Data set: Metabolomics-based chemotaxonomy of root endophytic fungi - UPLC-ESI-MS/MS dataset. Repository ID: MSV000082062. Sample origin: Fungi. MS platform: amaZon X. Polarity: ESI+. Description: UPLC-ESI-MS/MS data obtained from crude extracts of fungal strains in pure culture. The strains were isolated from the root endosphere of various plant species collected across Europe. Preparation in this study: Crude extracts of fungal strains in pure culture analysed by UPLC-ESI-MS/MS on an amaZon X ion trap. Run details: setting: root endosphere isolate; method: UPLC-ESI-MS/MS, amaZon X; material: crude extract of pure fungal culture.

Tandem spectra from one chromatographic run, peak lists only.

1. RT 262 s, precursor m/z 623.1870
strong (>30%): 335.9617 410.9060 428.8561 430.9238 483.8505 485.9766 487.0122 493.9154 561.1243 575.0359 585.0158 587.0851 588.9933 591.1431 603.0562 604.1082 605.1311 606.1152

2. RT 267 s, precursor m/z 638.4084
strong (>30%): 456.0688 618.1968 619.2474 621.1215
medium (5-30%): 221.2027 269.8593 292.9829 457.1122 458.1162 474.0846 485.9532 498.9518 503.9923 549.9448 592.2712 601.1229 602.1057 620.2217

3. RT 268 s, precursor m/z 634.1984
strong (>30%): 481.8053 503.0081 507.0081 590.8982 614.0776 615.0274 615.2490 616.1273
medium (5-30%): 314.9926 361.9918 370.8342 454.8970 501.8428 518.4319 543.8968 586.9602 600.1111 616.9975

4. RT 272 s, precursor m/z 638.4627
strong (>30%): 618.1605 619.1624 621.1158
medium (5-30%): 269.9494 412.8882 414.9281 455.0309 456.0384 457.9338 460.9917 481.0077 485.9947 498.9935 500.0409 505.9305 620.1633 622.1129
weak (<5%): 474.1210

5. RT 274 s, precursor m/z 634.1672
strong (>30%): 616.1144 617.1735
medium (5-30%): 264.9925 307.0533 363.8865 481.0861 482.0515 486.0465 487.0598 498.0205 504.1479 505.0014 550.0400 589.0127 599.1415 614.1504 615.1121 623.9288

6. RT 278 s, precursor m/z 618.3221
strong (>30%): 481.0009 488.0009
medium (5-30%): 356.9885 357.9421 482.0146 488.9659
weak (<5%): 297.0360 297.9510 314.9608 363.8743 453.0042 454.0729 460.0545 460.9727 599.0677

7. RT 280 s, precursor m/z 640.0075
strong (>30%): 467.9040 503.0417 510.0142 516.0583 621.0782 622.1390 625.1328
medium (5-30%): 460.9571 476.0444 483.0069 488.0114 494.9979 498.0565 503.9856 619.1489 620.0456 623.2445 624.2039

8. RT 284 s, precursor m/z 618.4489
strong (>30%): 357.0164 481.0241 488.0060
medium (5-30%): 296.9638 297.9832 314.9829 357.9934 482.0398 488.9916
weak (<5%): 298.9970 322.9251 363.9827 422.0186 453.0105 460.0133

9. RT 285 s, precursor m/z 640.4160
strong (>30%): 487.9881 623.1369
medium (5-30%): 485.9637 503.0210 504.0445 621.1530 622.1884
weak (<5%): 363.9272 457.9608 461.0317 620.1516

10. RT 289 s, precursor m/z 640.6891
strong (>30%): 485.9954 623.1121
medium (5-30%): 460.0079 487.9671 621.1420
weak (<5%): 504.0074 622.2364

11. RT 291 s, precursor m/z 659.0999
strong (>30%): 623.1253 641.1223
medium (5-30%): 269.9505 459.9769 485.9426 487.9608 489.0234 504.0109 506.0720 519.9692 624.1024 639.1354 640.2057 642.1422
weak (<5%): 364.9168 486.9612 504.9857 521.0162

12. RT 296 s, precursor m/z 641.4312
strong (>30%): 623.1204 624.1128
medium (5-30%): 485.9854 487.9670 488.9652 502.9887 503.9948 621.1122 622.1771
weak (<5%): 443.9563 459.9891 460.9578 476.9704 487.0060 488.1384 503.1350

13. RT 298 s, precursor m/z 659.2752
strong (>30%): 623.1292 639.1697 640.0806 641.0843 642.1461
medium (5-30%): 456.8977 476.9260 478.0524 494.0988 503.9961 505.0311 506.0429 520.0494 549.0845 596.0884 599.1580 623.9667 657.2349

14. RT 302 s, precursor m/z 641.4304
strong (>30%): 623.1210
medium (5-30%): 486.0117 487.9006 503.0589 621.1442 622.0607 624.1110
weak (<5%): 463.1021 486.9519 504.0430 515.0648 516.1379 520.8809 562.9280 583.1084 609.1438 610.0771 625.0617

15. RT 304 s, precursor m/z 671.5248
strong (>30%): 639.1402 651.2057 652.2405 653.1694 654.1171
medium (5-30%): 283.0123 337.9875 498.8346 516.0724 519.0238 532.9110 545.0764 579.1716 633.9140 636.2313 638.0931 647.8352 651.9348

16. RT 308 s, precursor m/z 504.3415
strong (>30%): 485.9566
medium (5-30%): 200.8343 253.9767 324.9058 342.7799 342.9437 350.8825 351.9232 366.9443 376.4286 379.8598 397.8943 398.8997 409.9445 419.9915 447.0065 483.9052 487.0002

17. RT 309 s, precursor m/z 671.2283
strong (>30%): 473.0716 639.9568 651.1314 652.0747 653.1370
medium (5-30%): 311.9640 414.6657 488.0201 488.9834 504.0117 518.0889 534.9852 567.0416 580.0479 607.1489 635.1537 639.0444 654.0596

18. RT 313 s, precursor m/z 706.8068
strong (>30%): 398.1995 560.3198 561.3118
medium (5-30%): 380.1653 399.2037 562.2921
weak (<5%): 381.2364

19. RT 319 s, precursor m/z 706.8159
strong (>30%): 398.1555 560.2808 561.2727
medium (5-30%): 380.1978 399.1811 562.2849

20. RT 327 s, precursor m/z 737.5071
strong (>30%): 719.3712 720.3831
medium (5-30%): 393.1116 394.1744 411.0665 429.1535 717.2593
weak (<5%): 294.9655 313.0209 375.0976 412.1327 557.9593 573.1723 574.2128 625.0363 701.3114 704.2075 718.1956

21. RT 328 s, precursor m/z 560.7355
strong (>30%): 448.9240 498.0353 501.0674 540.9046 542.0596 542.2758 543.0618 544.1329
medium (5-30%): 246.0217 271.0080 398.1395 399.0196 412.8797 434.9013 483.0562 500.0060 525.9644 526.9595

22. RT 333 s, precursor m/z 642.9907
strong (>30%): 363.9062 488.0016 625.0357
medium (5-30%): 327.9572 353.9854 354.9705 364.9272 459.9724 462.0177 488.9931 490.9620 501.0351 503.9942 504.8766 607.0656 623.2312 624.0182 626.1776

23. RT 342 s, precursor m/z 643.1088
strong (>30%): 416.9915 487.9653 488.9546 623.0530 624.2166 625.1260
medium (5-30%): 353.9334 405.9190 417.9981 462.0662 478.1269 478.9505 504.1043 505.8634 514.0934 516.0295 623.2725 626.0800

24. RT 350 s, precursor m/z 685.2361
strong (>30%): 409.7679 459.0182 504.8520 518.0097 558.1840 621.1186 640.0695 648.2010 653.0970 665.2314 666.1457 666.9656 667.1677 668.0660
medium (5-30%): 492.1966 521.8252 621.5866 622.1185

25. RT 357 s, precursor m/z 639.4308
strong (>30%): 382.9380 443.9139 483.0697 485.9939 494.8663 608.2014 610.1832 619.1376 620.1078 621.1476 622.1329
medium (5-30%): 363.8980 442.9448 469.1750 501.9494 578.0530 600.9272 604.2534

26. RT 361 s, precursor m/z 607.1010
strong (>30%): 348.9604 512.1813
medium (5-30%): 294.9024 312.9580 328.9568 330.9460 346.8865 348.0004 349.9756 492.9357 513.1342 569.1741 569.7178 570.1791 571.1993 587.0825 588.0198 589.2124

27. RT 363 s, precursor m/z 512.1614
strong (>30%): 275.9891 277.9999 311.9229 453.8959 492.9919
medium (5-30%): 221.8224 225.9393 237.9825 251.9386 253.9664 259.0529 312.9616 313.9564 452.0352 454.0671 489.8344 492.0746 494.0160

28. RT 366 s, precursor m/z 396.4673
strong (>30%): 173.0134 380.1609 381.1204 382.1522
medium (5-30%): 126.1050 133.0312 147.0401 149.9955 153.0317 161.1431 182.9912 187.0068 194.9733 198.9554 211.0448 223.0499 251.0296 366.0837

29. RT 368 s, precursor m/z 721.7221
strong (>30%): 251.0195 395.1077 413.1021 703.3558 704.3392
medium (5-30%): 213.0247 229.1066 235.0681 237.0383 279.0508 297.0551 315.0598 377.1013 396.0734 575.2612 700.1932 701.2170 702.2448

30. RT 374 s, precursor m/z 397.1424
strong (>30%): 126.1278 211.0728 253.0607 327.1463 382.1097 383.1554
medium (5-30%): 129.0225 130.9206 141.9570 157.0330 159.0173 168.9570 172.8968 175.0114 183.0423 326.1093 327.9962 380.1076

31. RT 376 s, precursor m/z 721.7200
strong (>30%): 466.0219 684.1680 701.1401 702.1108 703.3188 704.3680
medium (5-30%): 209.9907 351.8969 432.9957 594.1583 595.0739 596.0555 597.0448 613.3062 658.1066 660.1462 685.1505 705.5542

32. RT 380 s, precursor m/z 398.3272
strong (>30%): 157.0108 253.0648 327.1606 380.1120 382.1023 383.0900 396.0913
medium (5-30%): 116.9718 127.9594 131.1624 159.1303 161.0121 209.0650 212.1782 253.9864 271.0406 326.1403 380.8214

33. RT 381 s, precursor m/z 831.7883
strong (>30%): 398.1414
medium (5-30%): 399.1239 459.8036 480.2111 511.1090 596.1157 683.1777 693.2174 730.0865 760.2414 785.2947 796.2905 799.3012 811.2512 812.2462 813.0605 813.4720 814.1440

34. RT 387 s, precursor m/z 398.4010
strong (>30%): 194.9906 382.1703 396.1452
medium (5-30%): 118.9569 120.9902 190.0843 210.9879 252.8425 253.9900 262.8969 282.0222 292.8341 327.1505 351.0848 355.0531 368.2252 379.0433 380.1958

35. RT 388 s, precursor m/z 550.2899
strong (>30%): 302.9310 531.1703
medium (5-30%): 223.7471 248.8655 271.9822 281.0844 301.9359 303.9565 372.9758 436.0490 437.9529 449.1852 505.0558 519.9749 530.0769 530.8990 532.1740 533.0350

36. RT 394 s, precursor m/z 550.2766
strong (>30%): 252.8968 381.9594 406.1783 426.9292 467.0532 470.0492 470.9015 496.9596 497.9070 503.9000 512.1338 515.9591 523.9912 530.0890 530.9772 532.9149 533.2002 541.9943

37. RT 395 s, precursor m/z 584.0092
strong (>30%): 200.8656 291.0179 308.8618 334.0659 335.9237 337.0364 356.4289 358.2730 453.3709 456.0007 469.1854 500.9151 523.3928 524.1687 526.1987 547.1488 556.0219 565.0557

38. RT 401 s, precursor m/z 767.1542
strong (>30%): 306.9592 409.1108 419.4653 527.9594 621.1988 622.8045 636.2101 637.1579 647.2905 648.2093 671.3670 706.9913 735.2338 736.5215 747.2379 748.1182 749.1075 750.1470

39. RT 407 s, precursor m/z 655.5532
strong (>30%): 596.1817 597.1556 637.1727
medium (5-30%): 523.0928 582.1262 583.1758 595.1660 598.1465 638.1627
weak (<5%): 524.0837 537.1683 538.1578 565.0874 577.1503 584.1692 634.9212 635.2593 636.1458

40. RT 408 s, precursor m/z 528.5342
strong (>30%): 380.1591 473.1451
medium (5-30%): 202.8353 312.9280 323.8971 378.9026 381.1093 395.9905 438.0221 443.8868 446.9907 457.0718 470.0801 482.9215 485.2074 497.1783 507.9898 511.1010

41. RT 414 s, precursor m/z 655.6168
strong (>30%): 367.8965 491.9877 548.9529 596.2400 637.1789 638.1464
medium (5-30%): 368.9740 424.9523 425.8848 492.9528 595.1865 596.0101 597.1665 598.1705 621.3231 624.1601 635.2577 636.2140

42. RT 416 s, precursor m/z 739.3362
strong (>30%): 429.1618 430.1645 591.1939 592.2639 625.0267 719.4242 721.3357 722.1785 722.4587
medium (5-30%): 395.0898 411.0775 488.1046 514.1186 593.2964 600.0789 602.0739 706.0306 719.1162

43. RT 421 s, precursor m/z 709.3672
strong (>30%): 518.2102 690.3469
medium (5-30%): 331.0219 380.2133 381.1383 414.0220 551.0844 571.1323 578.2527 645.1784 661.1155 672.1516 672.9313 674.3046 689.0048 689.4008 691.1192 692.2288

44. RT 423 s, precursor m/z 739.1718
strong (>30%): 429.1518 487.9985 488.9240 549.1425 591.2863 625.1459 677.2579 719.2419 720.3094 721.3387 722.3259
medium (5-30%): 377.1094 411.0238 459.3360 460.0768 557.1106 611.1595 703.3879

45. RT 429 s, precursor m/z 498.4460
strong (>30%): 161.1156 314.0862 319.0155 334.7717 336.9288 357.1183 380.0970 381.1861 408.0189 438.9993 450.0844 452.9600 470.0535 478.0910 481.1522 484.8971
medium (5-30%): 225.0843 358.1469

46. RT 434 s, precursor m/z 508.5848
strong (>30%): 396.1229
medium (5-30%): 204.1192 326.1968 340.0863 341.0876 344.0387 366.2055 367.1119 380.1560 381.3088 382.2228 397.1519 398.1585 489.1956
weak (<5%): 339.0546 425.9497 465.9005 488.0748

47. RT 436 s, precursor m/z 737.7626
strong (>30%): 411.1108 429.1084 591.2264
medium (5-30%): 412.1105 417.9280 426.7721 430.0638 442.0861 522.9597 538.8667 592.1194 694.6785 700.1097 717.3001 718.1032 719.0198 719.3036 720.3331

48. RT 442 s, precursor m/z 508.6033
strong (>30%): 205.0529 342.8655 343.9316 366.1377 396.1646 425.8690 435.2407 489.0535 490.0250
medium (5-30%): 273.9729 311.9904 345.9591 374.8673 382.1668 391.0222 395.1375 489.4068 503.1478

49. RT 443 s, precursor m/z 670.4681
strong (>30%): 396.1094 396.3068 398.1755 474.8657 503.0693 511.9905 534.1212 537.8059 609.1151 651.2103 652.0507 653.1392
medium (5-30%): 301.8979 314.9604 326.0981 399.0808 544.9659 652.3318

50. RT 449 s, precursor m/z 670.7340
strong (>30%): 274.9288 398.1769 562.1462 635.1934 651.0521 653.2008 654.2548
medium (5-30%): 321.9592 380.2443 431.8845 490.2064 521.0739 561.0350 583.1693 586.9382 610.0016 627.2720 633.3177

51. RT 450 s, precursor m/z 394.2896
strong (>30%): 241.1470 251.1689 273.0844 309.1781 334.0390 364.0534
medium (5-30%): 145.0484 162.9897 187.2088 238.1157 266.9280 271.0528 306.1445 319.0828 335.9909 349.8654 373.7394
weak (<5%): 290.9859

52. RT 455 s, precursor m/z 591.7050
strong (>30%): 380.1566 398.1954
medium (5-30%): 294.9868 381.0980 411.1592 429.1736 553.1180 553.9353 572.0991 573.0508 573.3243 578.0842
weak (<5%): 296.0531 326.1159 367.0219 561.0240 571.7112 578.4283

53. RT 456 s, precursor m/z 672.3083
strong (>30%): 396.9463 479.9702 627.2627 653.1785 655.1963 670.2494 670.4865
medium (5-30%): 378.1468 439.9190 463.9871 491.3870 518.9594 524.1116 582.9592 607.0985 611.1039 623.2206 652.8994

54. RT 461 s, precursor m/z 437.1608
strong (>30%): 302.8998
medium (5-30%): 140.8655 187.0527 187.9905 200.9591 232.8968 251.9907 257.9596 268.9592 272.9906 322.8653 335.2093 357.0847 393.7108 404.0841 418.0531 419.1566 419.8936

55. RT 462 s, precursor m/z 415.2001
strong (>30%): 119.0560 397.0715
medium (5-30%): 117.0306 127.0230 133.0533 145.0844 171.0844 247.0489 259.1155 271.0722 279.2095 294.8665 326.0525 349.2411 350.1466 374.8874 395.0002 398.0215

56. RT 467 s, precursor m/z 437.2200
strong (>30%): 302.9254 304.0328 334.0273 345.8608
medium (5-30%): 157.9595 183.0219 228.9905 317.8968 338.1814 344.9280 373.9594 392.8974 401.8969 406.3657 409.9280 418.1742 419.0311 423.8296

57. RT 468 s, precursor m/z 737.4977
strong (>30%): 393.1653 411.0097 429.0720 430.0790 591.2413 592.2276 689.0364 718.2559 719.3375 720.3235
medium (5-30%): 295.0407 444.0844 631.2408 661.8053 691.2070 701.1436 702.3359 704.2884

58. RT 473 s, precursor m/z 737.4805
strong (>30%): 411.1274 412.0634 420.8034 428.9503 430.0358 437.0050 444.9815 591.2735 608.2979 654.1642 654.3745 677.3646 717.3014 718.2869 719.4937 719.8809 720.4307 735.3345

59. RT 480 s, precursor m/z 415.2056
strong (>30%): 119.0570
medium (5-30%): 120.0716 133.0300 258.9008 276.9205 278.9676 294.9443 396.9515
weak (<5%): 115.0603 126.9289 144.9881 151.0830 246.9387 251.0508

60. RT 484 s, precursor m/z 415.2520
strong (>30%): 119.0662
medium (5-30%): 119.9750 132.9579 247.0182 258.9281 276.9357 294.9077 397.0240
weak (<5%): 116.9918 127.0517 134.0706 150.9630 198.9318 247.9729 277.9089 278.9812 295.9352 397.9332
